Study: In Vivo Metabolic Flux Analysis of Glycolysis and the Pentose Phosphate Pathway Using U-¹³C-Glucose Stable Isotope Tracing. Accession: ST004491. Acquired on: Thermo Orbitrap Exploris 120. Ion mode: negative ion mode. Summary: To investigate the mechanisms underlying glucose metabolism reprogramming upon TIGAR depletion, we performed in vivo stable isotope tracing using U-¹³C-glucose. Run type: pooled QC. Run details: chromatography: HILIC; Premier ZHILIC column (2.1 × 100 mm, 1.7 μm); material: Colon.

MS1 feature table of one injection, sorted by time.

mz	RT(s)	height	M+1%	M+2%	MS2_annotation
259.022	354	5.3e6	8	3
629.135	354	3.1e6	24	7
289.033	355	5.7e6	11	3
388.958	355	2.1e6	17	5
135.030	356	6.0e6	5	-
196.895	356	4.8e6	-	-
402.995	357	4.5e7	11	3	Uridine 5'-diphosphate, C9H14N2O12P2 [M-H]-
178.884	357	2.2e6	-	-
362.051	358	1.6e7	12	3
194.906	359	1.9e6	-	-
85.029	359	6.7e6	9	1
129.019	360	1.1e7	7	1
85.029	360	1.0e7	6	-
173.009	360	5.7e6	9	1	C6H5O6-
111.009	360	4.1e6	7	1	C5H3O3-
234.976	361	2.9e6	-	-
96.970	361	2.3e6	-	-
133.014	362	2.2e7	5	1	Malic acid, C4H6O5 [M-H]-
115.004	362	8.1e6	5	-
78.959	362	4.9e6	-	-
168.043	363	8.9e6	5	1
242.080	363	2.6e6	7	1
111.009	364	4.3e6	-	-	C5H3O3-
78.959	364	3.7e6	-	-
98.956	365	2.8e6	-	-
96.960	366	6.6e7	-	-
194.927	366	1.6e7	-	-
259.022	366	4.9e6	9	2
356.990	367	3.3e6	7	3
120.032	367	1.8e6	-	-
111.009	367	3.4e6	-	-	C5H3O3-
588.075	368	1.3e7	24	6	C16H24N5O15P2-
562.906	368	8.2e6	27	6
184.986	369	1.2e7	5	-
78.959	369	1.0e7	-	-
96.970	369	3.4e6	-	-
146.046	369	2.0e6	-	-	C5H9NO4 [M-H]-
505.988	369	2.9e8	13	4
426.022	369	1.6e7	12	3
263.475	369	1.2e7	24	-
516.973	369	1.1e7	39	-
392.903	369	5.8e6	16	15
115.004	369	4.6e6	7	-	C4H3O4-
565.955	369	3.9e6	19	8
402.995	369	3.4e6	10	-	Uridine 5'-diphosphate, C9H14N2O12P2 [M-H]-
217.003	369	3.0e6	6	-
545.432	369	2.4e6	58	-
203.087	369	2.1e6	-	-
534.448	369	1.9e6	43	-
587.979	370	1.4e7	28	19
134.047	370	1.0e7	6	-
78.959	370	9.1e6	-	-
111.009	370	5.3e6	-	-	C5H3O3-
527.956	370	5.0e6	37	11
201.025	370	4.4e6	11	19
561.908	370	3.9e6	-	-
202.079	370	3.6e6	11	-
280.949	370	2.9e6	26	-
120.032	370	2.8e6	7	-
410.914	370	2.3e6	22	15
781.456	370	2.3e6	75	-
264.474	370	1.8e6	18	-
78.959	370	6.6e6	-	-
519.052	372	2.5e6	14	-
259.022	372	1.7e7	7	2
358.948	372	2.3e6	16	-
275.088	374	2.1e6	13	-
184.986	375	2.6e6	4	1
194.906	377	3.9e6	-	-
271.057	378	7.5e6	11	2
116.929	378	3.0e6	-	-
289.068	378	2.1e6	12	2
234.976	378	2.4e6	-	-
111.009	379	5.1e6	-	-	C5H3O3-
402.011	379	3.2e6	11	3
116.929	381	3.0e6	-	-
395.088	383	2.9e6	15	4
742.068	384	5.7e6	25	8
620.020	384	2.0e6	21	7
111.009	385	1.3e7	-	-
120.032	386	1.8e6	-	-
482.961	386	8.4e6	11	4
539.879	386	3.5e6	21	6
564.952	386	2.0e6	25	18
353.004	388	1.0e7	8	3
116.929	391	3.1e6	-	-
78.959	393	4.6e6	-	-
442.017	393	3.3e6	15	4	Guanosine diphosphate, C10H15N5O11P2 [M-H]-
120.032	397	2.2e6	5	-
191.020	398	4.2e7	8	1	Citric acid, C6H8O7 [M-H]-
111.009	398	1.7e7	7	1	C5H3O3-
304.061	398	1.1e7	-	-	C10H14N3O6S-
272.089	398	3.5e6	11	2
173.009	398	2.9e6	8	19	C6H5O6-
333.528	398	2.4e6	-	-
306.076	398	2.0e6	16	6
611.144	398	5.3e7	26	11
305.069	398	1.6e7	27	-
668.063	398	9.4e6	68	23
362.994	398	2.4e6	-	-
667.064	399	9.5e6	-	-
120.032	399	2.8e6	4	-
579.027	399	1.5e7	21	7	Uridine 5'-diphosphoglucuronic acid, C15H22N2O18P2 [M-H]-
333.028	399	4.7e6	-	-
334.026	399	2.5e6	33	-
202.079	399	2.5e6	-	-
116.929	407	4.9e6	0	-
112.937	414	2.5e6	-	-
116.929	416	5.7e6	-	-
116.929	421	6.2e6	-	-
116.929	435	6.4e6	0	-
116.929	447	7.9e6	-	-
194.906	447	7.7e6	-	-
116.929	451	7.9e6	-	-
235.974	453	5.2e6	-	-
116.929	458	7.6e6	-	-
234.976	461	4.2e6	-	-
116.929	486	7.7e6	-	-
116.929	497	8.0e6	-	-
216.854	538	2.6e6	-	-
255.233	554	2.2e6	-	-
116.929	564	9.8e6	0	-
